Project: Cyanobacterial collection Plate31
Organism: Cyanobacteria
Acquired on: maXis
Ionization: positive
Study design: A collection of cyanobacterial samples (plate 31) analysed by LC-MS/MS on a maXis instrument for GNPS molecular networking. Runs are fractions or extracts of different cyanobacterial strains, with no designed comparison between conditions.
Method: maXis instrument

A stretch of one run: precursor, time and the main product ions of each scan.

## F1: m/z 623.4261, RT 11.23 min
peakList <- data.frame(mz = c(121.008, 162.141, 172.920, 187.952, 188.105, 226.945, 287.923, 340.278, 362.280, 369.203, 369.900, 370.210, 371.212, 399.057, 418.377, 619.893, 621.738, 623.427),
  rel_int = c(67, 60, 63, 58, 103, 59, 59, 56, 64, 943, 56, 300, 72, 56, 62, 60, 62, 1000))

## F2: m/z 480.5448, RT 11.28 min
peakList <- data.frame(mz = c(139.154, 174.949, 175.954, 228.227, 250.834, 253.305, 256.263, 256.304, 266.127, 343.251, 369.662, 375.702, 395.376, 414.268, 468.016, 475.664, 478.751, 480.544),
  rel_int = c(67, 85, 69, 83, 83, 69, 80, 129, 78, 64, 76, 69, 65, 76, 69, 74, 97, 1000))

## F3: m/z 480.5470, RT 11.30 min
peakList <- data.frame(mz = c(140.047, 153.057, 195.005, 228.236, 228.270, 235.293, 242.273, 297.895, 312.335, 367.690, 388.842, 407.815, 423.415, 442.291, 450.897, 453.923, 465.436, 480.546),
  rel_int = c(72, 68, 83, 138, 70, 82, 62, 78, 76, 76, 78, 83, 82, 95, 93, 74, 93, 1000))

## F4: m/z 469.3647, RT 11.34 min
peakList <- data.frame(mz = c(107.978, 226.964, 242.286, 264.934, 268.969, 270.300, 310.296, 338.028, 356.760, 404.263, 437.439, 461.226, 465.424, 466.535, 467.264, 467.536, 467.793, 469.365),
  rel_int = c(43, 34, 34, 28, 30, 28, 29, 30, 34, 41, 33, 31, 30, 497, 36, 537, 38, 1000))

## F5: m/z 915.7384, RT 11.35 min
peakList <- data.frame(mz = c(226.955, 246.722, 250.110, 268.904, 367.279, 466.219, 469.366, 470.194, 470.368, 471.368, 472.354, 529.852, 547.236, 579.257, 580.276, 591.267, 608.889, 640.262),
  rel_int = c(159, 47, 51, 52, 52, 72, 1000, 51, 449, 147, 60, 56, 52, 80, 69, 54, 46, 54))

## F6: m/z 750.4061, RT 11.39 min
peakList <- data.frame(mz = c(693.345, 694.343, 709.379, 710.384, 711.378, 712.385),
  rel_int = c(42, 54, 1000, 484, 441, 180))

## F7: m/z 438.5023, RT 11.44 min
peakList <- data.frame(mz = c(184.898, 242.283, 243.938, 264.199, 285.302, 299.847, 321.898, 329.256, 352.095, 362.826, 365.066, 370.915, 371.163, 372.167, 414.394, 435.393, 438.503),
  rel_int = c(59, 33, 54, 40, 42, 40, 41, 50, 50, 46, 64, 62, 127, 55, 46, 43, 1000))

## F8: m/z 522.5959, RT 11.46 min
peakList <- data.frame(mz = c(115.062, 123.075, 177.110, 184.887, 185.890, 204.103, 226.948, 231.088, 248.934, 270.323, 313.805, 396.410, 447.258, 448.303, 454.183, 511.419, 521.010, 522.597),
  rel_int = c(41, 41, 40, 60, 43, 41, 56, 41, 42, 70, 37, 38, 39, 39, 44, 41, 45, 1000))

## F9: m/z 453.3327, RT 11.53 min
peakList <- data.frame(mz = c(97.893, 144.980, 180.997, 187.036, 188.039, 189.097, 240.031, 259.019, 261.125, 413.266, 420.219, 435.234, 450.361, 453.331),
  rel_int = c(94, 74, 72, 643, 145, 92, 76, 76, 118, 114, 80, 76, 70, 1000))

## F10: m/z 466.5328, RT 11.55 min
peakList <- data.frame(mz = c(102.092, 130.160, 226.949, 228.237, 254.060, 270.301, 283.959, 309.210, 415.140, 430.452, 443.901, 453.314, 462.980, 464.248, 464.377, 464.411, 464.746, 466.534),
  rel_int = c(41, 45, 40, 44, 37, 50, 36, 44, 40, 37, 41, 45, 37, 40, 42, 45, 38, 1000))

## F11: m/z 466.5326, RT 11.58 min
peakList <- data.frame(mz = c(242.241, 242.276, 243.287, 265.972, 270.316, 329.239, 330.949, 347.175, 384.000, 389.805, 407.162, 416.228, 431.031, 448.299, 450.653, 464.378, 464.489, 466.533),
  rel_int = c(100, 60, 72, 49, 45, 50, 58, 43, 48, 43, 60, 71, 54, 61, 65, 43, 44, 1000))

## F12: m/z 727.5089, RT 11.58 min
peakList <- data.frame(mz = c(147.981, 226.957, 242.932, 243.929, 250.891, 316.179, 352.906, 357.155, 362.919, 457.290, 468.151, 593.935, 641.474, 642.474, 655.510, 685.426, 724.395, 727.516),
  rel_int = c(72, 173, 71, 77, 72, 77, 107, 80, 80, 71, 85, 83, 233, 180, 74, 146, 72, 1000))

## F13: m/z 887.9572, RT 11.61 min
peakList <- data.frame(mz = c(130.155, 226.954, 357.215, 368.241, 392.222, 416.366, 468.521, 488.297, 494.566, 495.571, 500.341, 566.278, 582.461, 601.413, 607.819, 609.278, 634.868, 885.543),
  rel_int = c(77, 224, 84, 82, 97, 76, 92, 84, 1000, 531, 81, 79, 77, 84, 96, 170, 81, 86))

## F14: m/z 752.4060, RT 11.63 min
peakList <- data.frame(mz = c(158.962, 203.049, 320.867, 357.109, 447.902, 455.681, 612.247, 621.932, 685.484, 692.532, 693.327, 695.342, 709.379, 710.376, 711.380, 712.383, 749.517, 750.517),
  rel_int = c(86, 69, 90, 73, 80, 72, 83, 77, 93, 112, 155, 116, 1000, 462, 492, 222, 230, 219))

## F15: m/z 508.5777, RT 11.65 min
peakList <- data.frame(mz = c(238.037, 256.304, 266.254, 311.925, 337.856, 371.165, 373.161, 439.162, 445.404, 457.400, 476.772, 505.404, 505.532, 506.503, 508.583),
  rel_int = c(69, 54, 80, 71, 89, 64, 64, 73, 65, 78, 73, 71, 85, 65, 1000))

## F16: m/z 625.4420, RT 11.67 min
peakList <- data.frame(mz = c(153.058, 199.222, 322.341, 340.350, 369.205, 370.207, 493.274, 623.489, 625.447),
  rel_int = c(41, 39, 39, 40, 983, 207, 39, 42, 1000))

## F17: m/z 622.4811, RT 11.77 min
peakList <- data.frame(mz = c(227.135, 311.285, 340.353, 359.988, 369.202, 370.202, 388.399, 418.870, 482.367, 571.122, 588.349, 605.474, 619.441, 619.534, 620.407, 620.518, 620.587, 622.472),
  rel_int = c(71, 99, 108, 69, 1000, 105, 68, 74, 74, 78, 69, 68, 125, 126, 250, 90, 72, 258))

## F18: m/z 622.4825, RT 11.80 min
peakList <- data.frame(mz = c(150.051, 158.972, 227.954, 235.119, 311.300, 340.339, 361.268, 369.200, 370.206, 467.313, 542.901, 573.173, 581.440, 585.859, 620.397, 620.509, 620.907, 622.480),
  rel_int = c(77, 84, 102, 74, 106, 129, 79, 495, 160, 79, 77, 92, 84, 90, 231, 119, 121, 1000))

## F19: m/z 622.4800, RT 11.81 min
peakList <- data.frame(mz = c(159.117, 249.251, 322.744, 339.199, 364.225, 366.238, 369.054, 369.204, 370.200, 373.233, 547.453, 550.339, 584.700, 618.883, 619.487, 620.424, 620.910, 622.480),
  rel_int = c(38, 29, 34, 30, 62, 44, 29, 327, 49, 32, 30, 30, 29, 38, 55, 66, 29, 1000))

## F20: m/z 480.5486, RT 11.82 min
peakList <- data.frame(mz = c(200.944, 228.222, 243.944, 254.275, 257.296, 314.076, 343.874, 347.133, 413.263, 438.366, 462.483, 476.202, 478.319, 478.357, 478.404, 478.489, 478.785, 480.549),
  rel_int = c(80, 81, 80, 69, 98, 90, 78, 78, 92, 67, 94, 67, 90, 74, 76, 83, 90, 1000))

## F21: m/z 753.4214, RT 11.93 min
peakList <- data.frame(mz = c(159.139, 447.901, 515.897, 575.439, 584.411, 641.247, 653.298, 671.502, 685.435, 686.443, 687.436, 688.443, 709.377, 710.371, 711.366, 749.495, 751.561, 751.613),
  rel_int = c(80, 83, 120, 90, 104, 80, 79, 82, 1000, 501, 159, 96, 128, 230, 178, 118, 85, 118))

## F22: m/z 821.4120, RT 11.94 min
peakList <- data.frame(mz = c(99.040, 158.957, 161.107, 166.062, 175.963, 226.948, 268.176, 404.923, 488.823, 509.246, 537.261, 679.743, 685.430, 685.645, 685.765, 686.439, 687.443, 769.440),
  rel_int = c(108, 137, 264, 112, 110, 122, 103, 105, 122, 105, 108, 179, 1000, 114, 139, 538, 392, 120))

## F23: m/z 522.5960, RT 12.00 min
peakList <- data.frame(mz = c(125.910, 240.092, 268.300, 270.316, 283.281, 337.859, 385.181, 396.057, 430.923, 439.146, 454.127, 466.536, 519.357, 519.865, 520.314, 520.443, 520.590, 522.594),
  rel_int = c(81, 67, 65, 67, 79, 67, 76, 65, 70, 76, 69, 99, 162, 76, 85, 78, 126, 1000))

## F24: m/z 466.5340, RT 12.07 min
peakList <- data.frame(mz = c(196.027, 214.249, 227.955, 242.207, 264.922, 287.090, 301.180, 339.179, 381.858, 401.743, 464.494, 464.533, 466.538),
  rel_int = c(63, 58, 64, 93, 72, 72, 57, 64, 55, 60, 54, 104, 1000))

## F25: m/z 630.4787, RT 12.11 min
peakList <- data.frame(mz = c(107.080, 109.891, 147.118, 179.110, 182.232, 203.100, 221.123, 226.949, 247.132, 315.200, 347.224, 348.228, 358.958, 362.931, 370.206, 371.214, 414.378, 430.919),
  rel_int = c(103, 109, 162, 107, 118, 110, 160, 322, 143, 337, 1000, 263, 122, 143, 126, 139, 107, 248))

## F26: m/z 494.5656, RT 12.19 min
peakList <- data.frame(mz = c(114.949, 130.162, 226.951, 242.249, 242.285, 270.315, 271.304, 272.327, 294.935, 357.172, 371.152, 435.279, 441.338, 452.436, 460.293, 470.197, 492.442, 494.565),
  rel_int = c(24, 25, 103, 24, 65, 67, 23, 24, 23, 24, 24, 24, 23, 23, 30, 25, 23, 1000))

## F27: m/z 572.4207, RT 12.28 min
peakList <- data.frame(mz = c(172.115, 226.952, 232.081, 275.210, 282.970, 312.199, 364.932, 437.194, 437.850, 466.820, 507.434, 527.101, 531.362, 547.779, 569.445, 570.347, 570.458, 572.416),
  rel_int = c(82, 64, 74, 72, 65, 62, 65, 60, 74, 60, 64, 70, 93, 60, 64, 88, 101, 1000))

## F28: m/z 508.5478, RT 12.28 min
peakList <- data.frame(mz = c(102.090, 130.123, 158.146, 192.150, 256.258, 256.301, 272.328, 282.270, 284.295, 298.349, 316.836, 362.742, 371.165, 385.935, 439.157, 466.484, 496.062, 508.546),
  rel_int = c(51, 63, 54, 60, 102, 80, 52, 70, 150, 67, 52, 60, 68, 61, 83, 52, 56, 1000))

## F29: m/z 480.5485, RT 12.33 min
peakList <- data.frame(mz = c(106.952, 127.090, 184.890, 190.905, 220.883, 226.950, 242.278, 243.941, 252.121, 256.266, 271.324, 272.305, 276.932, 287.089, 311.928, 348.800, 466.519, 480.548),
  rel_int = c(74, 67, 65, 75, 70, 72, 67, 72, 80, 84, 84, 75, 64, 65, 75, 70, 65, 1000))

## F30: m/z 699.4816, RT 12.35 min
peakList <- data.frame(mz = c(158.963, 180.785, 216.924, 226.951, 311.285, 323.183, 430.908, 498.901, 521.457, 566.891, 574.326, 613.447, 614.445, 615.420, 634.900, 672.444, 695.428, 699.481),
  rel_int = c(219, 109, 104, 690, 187, 118, 510, 219, 122, 240, 104, 302, 199, 97, 102, 120, 106, 1000))

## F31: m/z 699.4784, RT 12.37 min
peakList <- data.frame(mz = c(90.975, 158.964, 226.949, 227.958, 233.174, 260.743, 311.291, 359.170, 362.924, 430.917, 498.899, 527.404, 566.888, 572.399, 613.446, 614.451, 615.461, 699.480),
  rel_int = c(76, 303, 744, 95, 75, 73, 120, 77, 197, 313, 80, 97, 81, 88, 353, 140, 111, 1000))

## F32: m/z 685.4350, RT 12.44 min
peakList <- data.frame(mz = c(111.114, 121.016, 156.989, 158.962, 167.117, 175.964, 185.133, 275.070, 298.283, 301.208, 337.719, 397.229, 404.914, 457.858, 650.776, 664.500, 683.442, 685.432),
  rel_int = c(23, 24, 21, 53, 23, 25, 28, 23, 24, 24, 21, 23, 23, 23, 24, 22, 25, 1000))
